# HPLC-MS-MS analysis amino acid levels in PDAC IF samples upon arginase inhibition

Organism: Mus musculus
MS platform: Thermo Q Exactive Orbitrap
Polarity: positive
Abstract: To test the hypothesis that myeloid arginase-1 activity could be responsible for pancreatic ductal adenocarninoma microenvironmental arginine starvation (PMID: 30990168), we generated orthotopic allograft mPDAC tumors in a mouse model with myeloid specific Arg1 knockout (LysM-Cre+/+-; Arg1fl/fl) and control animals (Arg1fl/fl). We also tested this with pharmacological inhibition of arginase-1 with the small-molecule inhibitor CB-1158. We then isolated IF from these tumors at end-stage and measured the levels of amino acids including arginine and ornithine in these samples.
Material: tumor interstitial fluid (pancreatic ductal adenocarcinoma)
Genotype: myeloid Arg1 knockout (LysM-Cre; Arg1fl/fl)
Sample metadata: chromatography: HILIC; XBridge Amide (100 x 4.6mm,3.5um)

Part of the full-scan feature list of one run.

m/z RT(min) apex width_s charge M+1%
285.2895 5.50 1.4e5 6 - -
379.1729 5.50 1.4e5 7 - -
286.2737 5.50 1.3e5 6 - -
272.2945 5.50 1.2e5 6 - -
280.2630 5.50 1.2e5 6 - -
313.3209 5.50 1.2e5 7 - -
369.2864 5.50 1.2e5 7 - -
317.2111 5.50 1.2e5 9 - -
268.2033 5.50 1.2e5 7 - -
314.3415 5.50 1.1e5 6 - -
218.1900 5.50 1.1e5 7 - -
374.3262 5.50 1.1e5 6 - -
86.0600 5.50 1.0e5 16 - -
138.0912 5.50 9.8e4 60 - -
399.3575 5.50 9.4e4 6 - -
352.2471 5.50 9.1e4 7 - -
474.3569 5.50 8.7e4 6 - -
193.1562 5.50 8.6e4 9 - -
316.1752 5.50 8.4e4 6 - -
335.1459 5.50 8.3e4 9 - -
481.2600 5.50 7.8e4 7 - -
184.0734 5.50 7.4e4 7 - -
482.4202 5.50 7.3e4 6 - -
442.3881 5.50 6.9e4 6 - -
328.3203 5.50 6.6e4 14 - -
354.2745 5.50 6.1e4 7 - -
381.2632 5.50 5.9e4 7 - -
66.1430 5.50 5.1e4 6 - -
106.2910 5.50 4.5e4 6 - -
268.2630 5.50 4.2e4 11 - -
183.1128 5.50 3.2e4 23 - -
476.3057 5.53 7.0e5 8 1 25
497.2351 5.53 5.5e5 8 1 12
422.3251 5.53 3.2e5 6 1 24
283.1747 5.53 2.9e5 7 - -
371.3265 5.53 2.9e5 6 1 24
431.1771 5.53 2.7e5 11 - -
191.0078 5.53 2.5e5 7 - -
423.2741 5.53 2.2e5 9 2 44
414.3565 5.53 1.9e5 7 - -
241.1909 5.53 1.7e5 9 - -
401.2613 5.53 1.7e5 9 2 53
290.2433 5.53 1.6e5 11 - -
386.3260 5.53 1.0e5 6 - -
327.2005 5.53 8.5e4 8 - -
391.1879 5.53 7.7e4 7 - -
141.1021 5.53 7.2e4 73 - -
420.3096 5.53 6.8e4 7 - -
316.2839 5.53 6.1e4 11 - -
91.0519 5.53 3.0e4 27 - -
467.2483 5.55 5.1e5 9 1 21
212.1490 5.55 3.4e5 10 - -
379.2482 5.55 1.4e5 10 2 47
393.2089 5.55 1.2e5 7 - -
204.1052 5.55 6.3e4 9 - -
66.0339 5.55 6.2e4 132 - -
186.2215 5.55 3.3e4 11 - -
261.1307 5.57 3.7e5 7 - -
305.1566 5.57 2.8e5 9 - -
349.1825 5.57 1.9e5 7 - -
288.2531 5.57 1.6e5 9 - -
185.1647 5.57 1.0e5 7 - -
227.1844 5.57 7.5e4 13 - -
290.1271 5.57 6.0e4 10 - -
470.1472 5.57 4.6e4 10 - -
217.1044 5.60 7.3e5 9 1 10
396.3100 5.60 6.3e5 9 1 28
394.2944 5.60 5.2e5 7 1 26
440.3089 5.60 2.8e5 7 - -
467.3001 5.60 2.1e5 9 2 50
489.3138 5.60 1.8e5 10 2 54
445.2860 5.60 1.4e5 7 2 65
209.1647 5.60 9.0e4 11 - -
477.7645 5.60 5.7e4 7 - -
89.0709 5.60 4.5e4 19 - -
139.9145 5.60 3.3e4 35 - -
253.1326 5.62 4.5e5 9 - -
124.0523 5.62 4.1e5 10 - -
212.9382 5.62 3.4e5 7 - -
196.9642 5.62 2.5e5 9 - -
318.2995 5.62 1.9e5 9 1 21
164.0817 5.62 1.8e5 10 - -
228.1728 5.62 1.2e5 9 - -
119.0602 5.62 9.0e4 11 - -
143.0813 5.62 8.5e4 11 - -
494.3599 5.62 6.5e4 6 - -
79.0413 5.62 5.2e4 9 - -
367.2711 5.62 4.9e4 6 - -
209.2012 5.62 4.8e4 7 - -
71.3058 5.62 4.5e4 6 - -
492.3422 5.62 4.2e4 9 - -
140.0106 5.62 3.9e4 13 - -
181.0367 5.62 3.7e4 10 - -
127.1229 5.62 3.0e4 42 - -
173.0783 5.64 8.0e5 10 - -
208.1541 5.64 3.1e5 12 - -
80.0494 5.64 7.1e4 73 - -
299.3054 5.64 4.2e4 7 - -
151.0963 5.67 7.0e5 12 1 7
168.1228 5.67 3.0e5 12 - -
